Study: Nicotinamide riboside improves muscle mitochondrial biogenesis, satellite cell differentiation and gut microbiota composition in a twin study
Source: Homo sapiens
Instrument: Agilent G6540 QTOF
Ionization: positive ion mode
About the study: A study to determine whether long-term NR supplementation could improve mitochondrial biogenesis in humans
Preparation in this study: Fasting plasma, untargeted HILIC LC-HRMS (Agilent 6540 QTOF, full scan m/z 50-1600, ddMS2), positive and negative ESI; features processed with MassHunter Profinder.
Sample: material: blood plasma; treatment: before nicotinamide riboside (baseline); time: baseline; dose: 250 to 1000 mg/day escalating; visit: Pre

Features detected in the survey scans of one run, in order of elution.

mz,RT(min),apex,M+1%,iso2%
1304.374,3.35,4.2e2,-,-
1299.878,3.35,3.7e2,-,-
415.281,3.36,2.0e3,36,-
503.333,3.36,1.7e3,33,-
385.272,3.36,1.2e3,28,-
1470.296,3.36,1.1e3,36,-
714.648,3.36,8.8e2,-,-
1006.514,3.36,8.3e2,-,-
1173.432,3.36,7.9e2,-,-
561.373,3.36,7.4e2,-,-
1594.241,3.36,7.4e2,-,-
445.294,3.36,6.3e2,-,-
1088.479,3.36,5.8e2,-,-
1551.262,3.36,5.6e2,-,-
460.310,3.36,5.6e2,-,-
1132.955,3.36,5.1e2,194,-
679.434,3.36,4.3e2,-,-
459.768,3.36,4.1e2,-,-
1260.391,3.36,3.9e2,-,-
605.397,3.36,3.7e2,-,-
489.316,3.37,1.4e3,-,-
80.993,3.37,1.3e3,-,-
882.567,3.37,1.3e3,-,-
429.297,3.37,1.2e3,28,-
473.323,3.37,1.0e3,-,-
1299.380,3.37,9.1e2,-,-
517.347,3.37,8.8e2,-,-
123.928,3.37,8.5e2,-,-
357.239,3.38,9.8e2,-,-
265.131,3.39,5.2e2,-,-
125.107,3.40,1.8e3,-,-
242.224,3.40,4.1e2,-,-
901.430,3.41,1.7e3,-,-
880.500,3.41,1.7e3,-,-
903.427,3.41,1.4e3,-,-
924.360,3.41,1.3e3,-,-
905.424,3.41,1.2e3,-,-
922.361,3.41,9.9e2,-,-
947.282,3.41,6.6e2,-,-
658.510,3.41,6.5e2,-,-
203.066,3.41,6.2e2,-,-
1307.800,3.41,5.0e2,-,-
437.121,3.42,2.0e3,-,-
1004.079,3.42,1.7e3,-,-
819.712,3.42,1.6e3,-,-
836.646,3.42,1.6e3,-,-
840.638,3.42,1.6e3,-,-
1012.068,3.42,1.3e3,-,-
350.326,3.42,1.1e3,-,-
966.217,3.42,1.0e3,-,-
985.148,3.42,9.3e2,-,-
821.706,3.42,8.6e2,-,-
964.220,3.42,8.2e2,-,-
926.357,3.42,7.7e2,-,-
227.174,3.42,7.4e2,-,-
968.216,3.42,6.7e2,-,-
941.292,3.42,6.6e2,-,-
377.325,3.42,6.5e2,-,-
786.278,3.42,6.2e2,-,-
813.722,3.42,6.2e2,-,-
1231.863,3.42,5.9e2,-,-
989.140,3.42,5.9e2,-,-
920.366,3.42,5.8e2,-,-
798.781,3.42,5.7e2,-,-
1229.873,3.42,5.6e2,-,-
1233.866,3.42,5.3e2,-,-
858.212,3.42,5.3e2,-,-
1303.802,3.42,4.8e2,-,-
469.395,3.42,4.6e2,-,-
234.222,3.42,4.1e2,-,-
376.298,3.43,2.2e3,-,-
188.826,3.43,2.1e3,-,-
1010.072,3.43,1.9e3,-,-
116.891,3.43,1.5e3,-,-
486.552,3.43,1.5e3,-,-
560.485,3.43,1.5e3,-,-
484.556,3.43,1.4e3,-,-
412.621,3.43,1.4e3,-,-
708.349,3.43,1.2e3,-,-
55.990,3.43,1.2e3,-,-
488.552,3.43,1.2e3,-,-
987.143,3.43,8.8e2,-,-
1002.081,3.43,8.4e2,-,-
632.419,3.43,8.3e2,-,-
636.416,3.43,8.1e2,-,-
710.347,3.43,8.1e2,-,-
782.281,3.43,7.6e2,-,-
564.480,3.43,6.3e2,-,-
638.415,3.43,6.1e2,-,-
878.500,3.43,6.1e2,-,-
712.344,3.43,5.6e2,-,-
928.347,3.43,4.9e2,-,-
556.490,3.43,4.3e2,-,-
266.752,3.43,4.3e2,-,-
410.623,3.44,2.0e3,-,-
334.694,3.44,1.9e3,-,-
310.312,3.44,1.8e3,-,-
264.756,3.44,1.6e3,-,-
634.420,3.44,1.1e3,-,-
562.483,3.44,1.1e3,-,-
945.285,3.44,8.7e2,-,-
784.281,3.44,8.4e2,-,-
706.353,3.44,8.3e2,-,-
190.824,3.44,8.1e2,-,-
414.619,3.44,7.5e2,-,-
408.627,3.44,6.4e2,-,-
1014.069,3.44,4.4e2,-,-
283.175,3.44,4.3e2,-,-
558.485,3.45,1.2e3,-,-
340.685,3.45,8.7e2,-,-
923.018,3.45,8.0e2,-,-
482.560,3.45,6.2e2,-,-
513.418,3.45,5.2e2,-,-
239.150,3.45,4.9e2,-,-
541.455,3.45,3.7e2,-,-
290.108,3.45,3.7e2,-,-
391.284,3.47,7.0e2,-,-
490.549,3.47,5.2e2,-,-
901.439,3.47,4.4e2,-,-
71.037,3.50,7.8e2,-,-
225.035,3.52,1.0e3,-,-
337.331,3.52,5.8e2,-,-
710.349,3.52,4.3e2,-,-
594.162,3.53,7.1e2,-,-
544.510,3.53,6.4e2,-,-
260.071,3.53,5.4e2,-,-
336.325,3.54,1.5e3,-,-
468.582,3.54,9.5e2,-,-
312.156,3.54,9.5e2,-,-
994.096,3.54,7.7e2,-,-
184.046,3.54,7.1e2,-,-
262.255,3.54,5.4e2,-,-
290.105,3.54,5.1e2,-,-
620.441,3.54,5.0e2,-,-
260.043,3.54,4.9e2,-,-
346.136,3.54,4.7e2,-,-
712.344,3.54,4.5e2,-,-
283.008,3.55,1.9e3,-,-
146.082,3.55,1.7e3,-,-
276.196,3.55,1.0e3,-,-
664.457,3.55,9.5e2,-,-
189.057,3.55,8.5e2,-,-
547.398,3.55,8.0e2,45,-
1008.075,3.55,7.9e2,-,-
366.374,3.55,7.7e2,-,-
394.647,3.55,6.3e2,-,-
227.032,3.55,6.3e2,-,-
992.102,3.55,6.3e2,-,-
1004.078,3.55,5.0e2,-,-
334.310,3.55,4.1e2,-,-
840.644,3.55,4.0e2,-,-
173.092,3.56,2.0e3,-,-
363.145,3.56,1.8e3,-,-
644.494,3.56,7.7e2,-,-
199.131,3.56,7.6e2,-,-
283.178,3.56,6.8e2,-,-
472.577,3.56,6.1e2,-,-
694.376,3.56,5.5e2,-,-
266.754,3.56,5.4e2,-,-
109.076,3.56,4.8e2,-,-
692.376,3.56,4.8e2,-,-
219.067,3.56,4.3e2,-,-
618.441,3.56,4.3e2,-,-
996.101,3.56,4.2e2,-,-
217.003,3.56,4.1e2,-,-
337.144,3.58,2.0e3,-,-
285.007,3.58,1.6e3,-,-
336.321,3.58,1.3e3,-,-
381.157,3.58,1.1e3,-,-
136.112,3.58,1.1e3,-,-
364.145,3.58,1.0e3,-,-
301.119,3.58,8.2e2,-,-
337.324,3.58,6.1e2,-,-
320.965,3.58,5.8e2,-,-
269.978,3.58,5.6e2,-,-
206.045,3.58,5.6e2,-,-
435.181,3.58,5.4e2,-,-
159.117,3.58,5.4e2,-,-
840.641,3.58,5.2e2,-,-
187.072,3.58,5.1e2,-,-
385.347,3.58,4.2e2,-,-
195.150,3.58,4.1e2,-,-
296.115,3.58,4.0e2,-,-
339.142,3.58,3.7e2,-,-
223.063,3.58,3.7e2,-,-
244.192,3.59,9.9e2,-,-
470.580,3.59,8.1e2,-,-
396.646,3.59,6.9e2,-,-
394.650,3.59,6.8e2,-,-
81.988,3.59,6.4e2,-,-
504.208,3.59,5.0e2,-,-
248.781,3.59,4.7e2,-,-
760.582,3.59,4.7e2,-,-
435.271,3.59,4.5e2,-,-
988.106,3.59,4.4e2,-,-
101.060,3.59,4.3e2,-,-
746.565,3.59,4.1e2,-,-
383.383,3.60,1.8e3,-,-
497.425,3.60,7.7e2,-,-
758.573,3.60,7.5e2,64,-
525.138,3.60,6.6e2,-,-
378.343,3.60,6.1e2,-,-
428.385,3.60,5.7e2,-,-
520.339,3.60,5.5e2,-,-
782.571,3.60,5.1e2,55,-
155.118,3.60,4.3e2,-,-
290.108,3.60,3.9e2,-,-
800.781,3.60,3.8e2,-,-
540.447,3.61,1.4e3,-,-
226.160,3.61,1.4e3,-,-
496.341,3.61,1.1e3,37,-
320.717,3.61,9.0e2,-,-
246.785,3.61,7.7e2,-,-
990.106,3.61,5.9e2,-,-
266.105,3.61,5.1e2,-,-
172.851,3.61,4.9e2,-,-
297.244,3.61,4.4e2,-,-
376.298,3.62,1.8e3,-,-
299.140,3.62,9.7e2,-,-
239.149,3.62,9.6e2,-,-
226.180,3.62,6.8e2,-,-
546.511,3.62,6.4e2,-,-
237.234,3.62,6.0e2,-,-
807.132,3.62,4.7e2,-,-
585.477,3.62,4.4e2,-,-
251.154,3.62,4.0e2,-,-
618.446,3.62,3.9e2,-,-
821.704,3.62,3.8e2,-,-
322.713,3.63,9.7e2,-,-
815.718,3.63,7.7e2,-,-
244.787,3.63,7.1e2,-,-
796.783,3.63,5.8e2,-,-
976.128,3.63,5.7e2,-,-
302.123,3.63,5.6e2,-,-
162.127,3.63,4.3e2,-,-
454.603,3.63,4.2e2,-,-
275.094,3.63,4.1e2,-,-
211.143,3.63,4.0e2,-,-
196.023,3.64,1.5e3,-,-
375.099,3.64,9.2e2,-,-
513.418,3.64,8.7e2,-,-
309.298,3.64,4.4e2,-,-
614.483,3.65,1.4e3,-,-
122.095,3.65,1.1e3,-,-
288.230,3.65,5.8e2,-,-
290.284,3.65,5.5e2,-,-
350.114,3.65,5.0e2,-,-
675.678,3.65,4.8e2,-,-
446.136,3.65,4.0e2,-,-
122.081,3.66,1.1e3,-,-
311.316,3.66,7.5e2,-,-
819.712,3.66,6.6e2,-,-
440.381,3.66,5.3e2,-,-
251.184,3.66,5.2e2,-,-
347.316,3.66,4.6e2,-,-
473.133,3.66,4.2e2,-,-
972.123,3.66,3.9e2,-,-
402.097,3.67,6.3e2,-,-
114.091,3.67,5.5e2,-,-
422.348,3.67,4.4e2,-,-
392.652,3.67,4.3e2,-,-
710.209,3.67,4.1e2,-,-
277.049,3.67,3.9e2,-,-
395.356,3.68,1.2e3,-,-
318.720,3.68,6.7e2,-,-
365.346,3.68,5.2e2,-,-
89.060,3.68,5.1e2,-,-
304.060,3.68,4.6e2,-,-
337.318,3.68,4.0e2,-,-
688.522,3.68,3.9e2,-,-
282.281,3.69,7.5e2,-,-
171.149,3.69,5.1e2,-,-
585.358,3.69,4.5e2,-,-
273.049,3.70,1.9e3,-,-
131.118,3.70,1.5e3,-,-
527.435,3.70,1.1e3,-,-
351.330,3.70,8.3e2,-,-
350.109,3.70,7.0e2,-,-
142.096,3.70,5.6e2,-,-
391.341,3.70,5.4e2,-,-
798.777,3.70,5.3e2,-,-
189.053,3.70,4.1e2,-,-
381.341,3.71,6.9e2,-,-
659.516,3.71,5.1e2,-,-
157.170,3.71,4.6e2,-,-
358.094,3.71,4.1e2,-,-
472.375,3.71,3.9e2,-,-
469.393,3.72,7.3e2,-,-
557.445,3.72,5.4e2,-,-
422.298,3.72,4.4e2,-,-
350.326,3.73,2.2e3,-,-
234.222,3.73,6.1e2,-,-
378.325,3.73,5.5e2,-,-
133.077,3.73,5.1e2,-,-
304.742,3.73,4.2e2,-,-
234.097,3.73,3.7e2,-,-
114.065,3.74,7.3e2,-,-
243.205,3.74,4.8e2,-,-
302.744,3.74,3.8e2,-,-
707.491,3.75,8.1e2,68,-
199.128,3.75,6.8e2,-,-
213.142,3.75,5.1e2,-,-
385.351,3.75,4.9e2,-,-
122.054,3.76,1.1e3,-,-
96.922,3.76,7.5e2,-,-
285.297,3.76,7.4e2,-,-
214.180,3.77,4.2e2,-,-
206.190,3.77,4.0e2,-,-
286.129,3.78,1.2e3,-,-
164.073,3.78,6.9e2,-,-
141.102,3.78,5.4e2,-,-
538.536,3.78,4.7e2,-,-
601.471,3.78,4.3e2,-,-
659.508,3.78,4.0e2,-,-
380.337,3.79,1.8e3,-,-
439.382,3.79,1.3e3,-,-
226.185,3.79,5.8e2,-,-
210.160,3.79,4.9e2,-,-
224.178,3.79,4.6e2,-,-
319.283,3.79,4.5e2,-,-
202.918,3.79,3.8e2,-,-
347.312,3.79,3.8e2,-,-
356.077,3.79,3.7e2,-,-
272.231,3.80,4.9e2,-,-
365.341,3.80,4.6e2,-,-
198.159,3.80,4.3e2,-,-
496.421,3.81,1.9e3,-,-
312.326,3.81,1.3e3,-,-
114.055,3.81,8.5e2,-,-
158.153,3.81,6.5e2,-,-
172.097,3.81,5.4e2,-,-
168.120,3.81,5.2e2,-,-
153.138,3.81,4.2e2,-,-
196.143,3.81,4.2e2,-,-
195.186,3.82,5.0e2,-,-
402.095,3.82,3.7e2,-,-
308.295,3.83,1.7e3,-,-
541.451,3.83,7.3e2,-,-
710.209,3.83,5.0e2,-,-
498.399,3.83,4.3e2,-,-
672.526,3.84,4.7e2,-,-
213.196,3.84,4.6e2,-,-
229.196,3.84,3.9e2,-,-
422.306,3.85,5.1e2,-,-
109.076,3.85,4.7e2,-,-
512.416,3.86,1.9e3,-,-
584.475,3.86,1.1e3,-,-
428.338,3.86,9.2e2,-,-
226.180,3.86,7.9e2,-,-
556.442,3.87,1.6e3,-,-
483.408,3.87,1.3e3,-,-
571.461,3.87,1.1e3,-,-
266.153,3.87,5.1e2,-,-
358.093,3.87,5.1e2,-,-
139.050,3.87,4.8e2,-,-
466.293,3.87,4.4e2,-,-
333.300,3.88,7.6e2,-,-
195.150,3.88,6.5e2,-,-
181.133,3.88,6.5e2,-,-
133.076,3.88,4.2e2,-,-
600.469,3.89,1.3e3,-,-
464.191,3.89,9.4e2,-,-
538.538,3.89,5.1e2,-,-
566.567,3.89,3.7e2,-,-
364.341,3.90,1.4e3,-,-
377.326,3.90,1.0e3,-,-
281.091,3.90,5.0e2,-,-
708.505,3.90,5.0e2,-,-
496.343,3.90,4.7e2,-,-
283.176,3.90,4.3e2,-,-
468.389,3.91,2.1e3,-,-
384.348,3.91,1.1e3,-,-
363.309,3.91,6.4e2,-,-
123.055,3.91,3.8e2,-,-
645.494,3.91,3.8e2,-,-
663.454,3.92,2.0e3,-,-
336.314,3.92,9.3e2,-,-
565.566,3.92,7.0e2,-,-
200.128,3.92,5.8e2,-,-
428.383,3.92,5.1e2,-,-
162.127,3.92,4.6e2,-,-
98.919,3.92,4.2e2,-,-
167.154,3.92,4.1e2,-,-
658.509,3.93,9.5e2,-,-
213.142,3.93,5.0e2,-,-
309.298,3.93,4.6e2,-,-
454.373,3.93,4.3e2,-,-
350.116,3.93,3.8e2,-,-
227.175,3.94,1.4e3,-,-
425.367,3.94,8.5e2,-,-
416.194,3.94,5.4e2,-,-
672.524,3.94,4.4e2,-,-
131.162,3.94,4.3e2,-,-
409.372,3.95,6.9e2,-,-
193.143,3.95,6.3e2,-,-
392.344,3.95,5.1e2,-,-
141.066,3.95,4.8e2,-,-
288.290,3.96,2.0e3,-,-
156.113,3.96,5.4e2,-,-
347.316,3.96,4.5e2,-,-
